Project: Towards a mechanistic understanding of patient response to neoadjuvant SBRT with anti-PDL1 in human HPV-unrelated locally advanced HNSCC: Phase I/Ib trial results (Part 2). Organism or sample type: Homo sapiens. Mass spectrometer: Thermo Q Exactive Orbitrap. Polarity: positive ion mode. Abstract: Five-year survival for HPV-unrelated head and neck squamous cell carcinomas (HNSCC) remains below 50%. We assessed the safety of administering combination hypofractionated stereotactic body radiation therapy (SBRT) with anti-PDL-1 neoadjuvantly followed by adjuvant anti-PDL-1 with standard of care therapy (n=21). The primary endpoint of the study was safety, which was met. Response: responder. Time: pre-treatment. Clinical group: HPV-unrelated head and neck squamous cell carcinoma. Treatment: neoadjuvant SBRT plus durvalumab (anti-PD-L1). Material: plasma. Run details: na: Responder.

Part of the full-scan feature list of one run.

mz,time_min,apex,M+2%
180.950,0.55,2.3e5,-
155.994,0.55,7.1e4,-
167.963,0.56,4.0e5,-
124.040,0.56,2.5e5,-
171.959,0.56,1.6e5,-
110.522,0.56,1.3e5,-
105.963,0.56,8.5e4,-
273.916,0.57,3.8e5,-
89.507,0.57,3.4e5,-
314.943,0.57,2.5e5,-
404.872,0.57,2.3e5,-
275.912,0.57,1.5e5,-
112.520,0.57,1.3e5,-
198.010,0.57,1.2e5,-
299.971,0.57,2.7e5,-
84.011,0.57,2.6e5,-
279.924,0.57,2.5e5,-
184.003,0.57,2.2e5,-
260.924,0.57,2.0e5,-
305.912,0.57,1.8e5,-
115.957,0.57,1.7e5,-
258.943,0.57,1.5e5,-
177.007,0.57,1.4e5,-
100.029,0.57,1.4e5,-
222.899,0.57,1.4e5,-
133.968,0.57,1.4e5,-
251.929,0.57,1.4e5,-
136.062,0.57,1.4e5,-
216.018,0.57,1.3e5,-
244.946,0.57,1.2e5,-
204.888,0.57,1.2e5,-
249.945,0.57,1.0e5,-
211.039,0.57,1.0e5,-
144.992,0.57,1.0e5,-
256.929,0.57,9.9e4,-
258.978,0.58,3.9e5,-
410.950,0.58,3.9e5,-
182.033,0.58,3.7e5,-
156.984,0.58,3.5e5,-
143.004,0.58,3.5e5,-
499.881,0.58,3.1e5,-
272.961,0.58,2.5e5,-
292.925,0.58,2.3e5,-
359.895,0.58,2.3e5,-
371.920,0.58,2.2e5,-
159.017,0.58,2.2e5,-
283.992,0.58,2.2e5,-
225.986,0.58,2.1e5,-
229.937,0.58,2.0e5,-
224.989,0.58,1.8e5,-
247.912,0.58,1.8e5,-
276.947,0.58,1.8e5,-
241.970,0.58,1.7e5,-
371.957,0.58,1.6e5,-
263.946,0.58,1.4e5,-
489.853,0.58,1.2e5,-
413.950,0.58,1.2e5,-
235.951,0.58,1.1e5,-
231.934,0.58,1.1e5,-
142.071,0.58,1.1e5,-
387.897,0.58,1.1e5,-
340.997,0.58,1.1e5,-
448.826,0.58,8.7e4,-
316.914,0.58,8.1e4,-
291.927,0.58,7.7e4,-
263.925,0.58,2.4e5,-
394.973,0.58,1.7e5,-
483.904,0.58,1.6e5,-
184.030,0.58,1.5e5,-
389.894,0.58,1.4e5,-
387.934,0.58,1.4e5,-
302.003,0.58,1.3e5,-
244.085,0.58,1.1e5,-
115.028,0.58,1.1e5,-
250.900,0.58,7.1e4,-
299.962,0.59,3.1e5,-
247.948,0.59,2.3e5,-
186.018,0.59,1.8e5,-
325.951,0.59,1.7e5,-
298.966,0.59,1.6e5,-
439.931,0.59,1.2e5,-
328.897,0.59,3.9e5,-
346.908,0.59,3.7e5,-
442.877,0.59,2.9e5,-
218.983,0.59,2.1e5,-
117.990,0.59,1.8e5,-
86.992,0.59,1.7e5,-
258.936,0.59,1.7e5,-
276.954,0.59,1.3e5,-
68.982,0.59,1.2e5,-
231.971,0.59,8.3e4,-
165.051,0.60,3.7e5,-
170.066,0.60,3.6e5,-
105.003,0.60,3.0e5,-
370.926,0.60,2.6e5,-
101.053,0.60,2.0e5,-
138.511,0.60,1.9e5,-
142.035,0.60,1.9e5,-
588.813,0.60,1.8e5,-
146.499,0.60,1.7e5,-
136.008,0.60,1.7e5,-
89.545,0.60,1.5e5,-
120.032,0.60,1.5e5,-
72.028,0.60,1.3e5,-
174.991,0.60,1.2e5,-
186.007,0.60,1.2e5,-
218.910,0.60,1.2e5,-
170.041,0.60,1.1e5,-
284.925,0.60,1.0e5,-
72.081,0.60,9.1e4,-
74.033,0.60,3.6e5,-
84.037,0.60,3.4e5,-
93.015,0.60,2.9e5,-
165.067,0.60,2.7e5,-
155.505,0.60,2.5e5,-
126.983,0.60,2.3e5,-
333.447,0.60,2.0e5,-
115.087,0.60,2.0e5,-
231.065,0.60,1.9e5,-
243.959,0.60,1.8e5,-
211.478,0.60,1.6e5,-
159.024,0.60,1.5e5,-
190.002,0.60,1.4e5,-
321.939,0.60,1.2e5,-
302.935,0.60,1.0e5,-
474.832,0.61,3.7e5,-
426.928,0.61,3.7e5,-
186.044,0.61,3.6e5,-
113.035,0.61,3.6e5,-
284.937,0.61,3.6e5,-
362.885,0.61,3.5e5,-
157.028,0.61,3.4e5,-
111.537,0.61,3.1e5,-
300.915,0.61,3.0e5,-
526.842,0.61,2.9e5,-
104.532,0.61,2.8e5,-
515.859,0.61,2.6e5,-
143.011,0.61,2.6e5,-
278.893,0.61,2.6e5,-
158.012,0.61,2.3e5,-
300.963,0.61,2.3e5,-
80.988,0.61,2.0e5,-
320.923,0.61,2.0e5,-
106.029,0.61,1.9e5,-
124.544,0.61,1.8e5,-
74.975,0.61,1.8e5,-
88.525,0.61,1.7e5,-
173.078,0.61,1.5e5,-
269.959,0.61,1.5e5,-
71.011,0.61,1.4e5,-
212.032,0.61,9.2e4,-
106.963,0.61,9.2e4,-
317.114,0.61,3.4e5,-
606.864,0.61,2.9e5,-
538.876,0.61,2.8e5,-
168.921,0.61,2.5e5,-
298.879,0.61,2.4e5,-
93.024,0.61,2.2e5,-
91.527,0.61,2.1e5,-
92.024,0.61,2.1e5,-
224.927,0.61,1.6e5,-
253.047,0.61,1.6e5,-
209.947,0.61,1.5e5,-
106.539,0.61,1.4e5,-
70.511,0.61,1.4e5,-
158.049,0.61,1.1e5,-
71.530,0.61,1.1e5,-
638.815,0.62,3.9e5,-
706.802,0.62,3.7e5,-
476.906,0.62,2.6e5,-
826.802,0.62,2.5e5,-
774.789,0.62,2.1e5,-
374.880,0.62,1.6e5,-
612.881,0.62,1.4e5,-
592.819,0.62,3.8e5,-
832.820,0.62,3.5e5,-
660.806,0.62,3.5e5,-
796.781,0.62,3.4e5,-
728.794,0.62,3.1e5,-
201.089,0.62,2.6e5,-
900.808,0.62,2.4e5,-
544.894,0.62,2.4e5,-
864.768,0.62,2.1e5,-
292.914,0.62,2.0e5,-
252.882,0.62,1.8e5,-
723.815,0.62,1.7e5,-
307.892,0.62,1.4e5,-
145.133,0.62,1.1e5,-
169.095,0.63,4.0e5,-
177.061,0.63,3.5e5,-
286.951,0.63,1.7e5,-
298.052,0.63,1.5e5,-
178.059,0.63,3.7e5,-
658.836,0.63,3.0e5,-
954.747,0.63,3.0e5,-
270.977,0.63,2.3e5,-
170.092,0.63,1.8e5,-
155.079,0.63,1.5e5,-
336.015,0.63,1.3e5,-
760.818,0.64,3.9e5,-
192.910,0.64,3.8e5,-
197.101,0.64,3.5e5,-
766.761,0.64,3.4e5,-
79.990,0.64,3.1e5,-
480.833,0.64,3.1e5,-
828.806,0.64,2.8e5,-
216.014,0.64,2.7e5,-
188.176,0.64,2.6e5,-
183.110,0.64,2.6e5,-
548.822,0.64,2.3e5,-
616.810,0.64,2.1e5,-
84.911,0.64,1.7e5,-
105.042,0.64,1.7e5,-
263.013,0.64,1.6e5,-
150.977,0.64,1.4e5,-
199.991,0.65,1.0e5,-
116.891,0.65,3.7e5,-
150.014,0.65,3.6e5,-
169.986,0.66,3.1e5,-
192.999,0.66,2.9e5,-
155.042,0.66,2.6e5,-
100.917,0.66,1.7e5,-
214.006,0.66,3.0e5,-
220.066,0.66,2.5e5,-
196.878,0.66,2.4e5,-
79.042,0.67,2.8e5,-
157.061,0.67,1.9e5,-
180.086,0.67,1.9e5,-
276.119,0.67,3.3e5,-
705.064,0.67,3.1e5,-
138.055,0.68,4.0e5,-
121.072,0.68,3.1e5,-
134.027,0.68,3.5e5,-
921.241,0.68,3.4e5,-
117.068,0.68,3.3e5,-
103.955,0.68,3.2e5,-
462.175,0.68,3.2e5,-
187.058,0.68,3.0e5,-
179.048,0.68,2.9e5,-
271.089,0.68,2.6e5,-
75.947,0.68,2.5e5,-
959.196,0.68,2.4e5,-
88.038,0.68,2.1e5,-
124.036,0.68,2.0e5,-
885.102,0.68,1.9e5,-
144.065,0.68,1.8e5,-
103.050,0.68,1.7e5,-
937.214,0.68,1.4e5,-
124.087,0.68,8.9e4,-
177.102,0.69,4.0e5,-
174.149,0.69,3.8e5,-
139.050,0.69,3.6e5,-
194.117,0.69,3.6e5,-
104.053,0.69,3.5e5,-
122.096,0.69,3.2e5,-
219.097,0.69,3.2e5,-
210.061,0.69,3.0e5,-
389.987,0.69,3.0e5,-
356.009,0.69,2.9e5,-
231.097,0.69,2.6e5,-
200.128,0.69,2.5e5,-
505.089,0.69,2.5e5,-
173.078,0.69,2.5e5,-
183.154,0.69,2.3e5,-
123.055,0.69,2.2e5,-
230.990,0.69,2.1e5,-
648.100,0.69,1.8e5,-
149.060,0.69,1.8e5,-
191.017,0.69,1.8e5,-
647.101,0.69,1.5e5,-
159.113,0.69,1.5e5,-
171.076,0.69,1.3e5,-
101.047,0.69,1.1e5,-
163.060,0.69,1.1e5,-
101.060,0.69,9.1e4,-
111.055,0.69,8.5e4,-
209.092,0.69,3.7e5,-
227.102,0.69,3.6e5,-
181.026,0.69,3.3e5,-
144.081,0.69,2.1e5,-
263.087,0.69,2.0e5,-
156.990,0.69,1.9e5,-
676.053,0.69,1.9e5,-
103.054,0.69,1.9e5,-
195.122,0.69,1.7e5,-
84.057,0.69,1.6e5,-
236.998,0.69,1.5e5,-
210.127,0.69,1.5e5,-
134.045,0.70,2.9e5,-
175.031,0.70,2.7e5,-
175.511,0.70,2.5e5,-
186.539,0.70,2.4e5,-
146.060,0.70,2.4e5,-
100.011,0.70,2.2e5,-
239.149,0.70,1.5e5,-
261.131,0.70,1.4e5,-
233.113,0.70,3.9e5,-
125.986,0.70,3.9e5,-
111.519,0.70,3.3e5,-
227.079,0.70,3.2e5,-
383.964,0.70,3.2e5,-
435.038,0.70,2.7e5,-
185.983,0.70,2.1e5,-
191.040,0.70,2.1e5,-
211.069,0.70,1.2e5,-
98.060,0.70,1.1e5,-
749.111,0.70,8.2e4,-
114.893,0.70,6.7e4,-
111.039,0.71,3.4e5,-
403.967,0.71,3.1e5,-
389.972,0.71,2.9e5,-
682.064,0.71,2.6e5,-
457.020,0.71,1.9e5,-
405.946,0.71,1.8e5,-
387.970,0.71,1.5e5,-
698.036,0.71,1.3e5,-
180.904,0.71,1.2e5,-
90.507,0.71,2.6e5,-
139.018,0.71,1.5e5,-
100.957,0.71,4.6e4,-
140.011,0.72,2.3e5,-
99.531,0.72,1.5e5,-
339.037,0.72,1.8e5,-
124.036,0.72,1.8e5,-
339.066,0.72,1.5e5,-
696.058,0.72,9.3e4,-
94.065,0.72,7.5e4,-
191.102,0.73,2.6e5,-
921.241,0.73,2.3e5,-
953.174,0.73,1.7e5,-
205.082,0.73,1.7e5,-
372.994,0.73,1.4e5,-
624.145,0.73,1.2e5,-
680.061,0.73,9.9e4,-
119.016,0.73,9.8e4,-
73.398,0.73,9.1e4,-
75.080,0.73,9.0e4,-
162.065,0.73,8.7e4,-
968.145,0.73,8.3e4,-
118.050,0.73,7.1e4,-
220.118,0.73,6.4e4,-
73.398,0.73,5.2e4,-
899.259,0.73,3.9e5,-
915.234,0.73,3.6e5,-
146.044,0.73,3.2e5,-
878.281,0.73,2.7e5,-
587.192,0.73,1.9e5,-
661.086,0.73,1.5e5,-
156.984,0.73,1.1e5,-
283.262,0.73,1.0e5,-
75.044,0.73,9.6e4,-
417.963,0.73,7.6e4,-
114.073,0.73,5.9e4,-
103.058,0.73,5.7e4,-
72.044,0.73,5.6e4,-
674.076,0.74,4.0e5,-
664.088,0.74,2.8e5,-
663.090,0.74,2.6e5,-
443.985,0.74,1.8e5,-
246.169,0.74,1.6e5,-
112.024,0.74,6.7e4,-
187.126,0.74,5.2e4,-
386.972,0.75,1.6e5,-
379.990,0.75,1.6e5,-
124.037,0.75,1.4e5,-
192.068,0.75,9.9e4,-
135.101,0.75,9.8e4,-
150.027,0.75,9.2e4,-
95.044,0.75,8.2e4,-
171.006,0.75,8.0e4,-
204.087,0.75,6.1e4,-
203.102,0.75,1.8e5,-
94.045,0.76,3.4e5,-
384.994,0.76,2.6e5,-
215.983,0.76,2.6e5,-
217.979,0.76,1.3e5,-
102.535,0.76,7.9e4,-
153.033,0.76,6.1e4,-
122.547,0.76,3.9e5,-
70.065,0.76,2.5e5,-
132.531,0.76,2.1e5,-
665.087,0.76,1.8e5,-
123.040,0.76,1.6e5,-
955.180,0.76,1.3e5,-
451.166,0.76,1.2e5,-
112.519,0.76,1.0e5,-
123.532,0.76,9.8e4,-
324.001,0.76,8.7e4,-
656.086,0.76,7.4e4,-
94.545,0.76,5.7e4,-
97.076,0.77,1.7e5,-
644.107,0.77,1.5e5,-
158.037,0.77,1.5e5,-
369.041,0.77,1.3e5,-
901.235,0.77,1.1e5,-
332.048,0.77,8.0e4,-
129.102,0.77,7.1e4,-
736.076,0.77,6.9e4,-
85.078,0.77,6.2e4,-
928.194,0.77,5.9e4,-
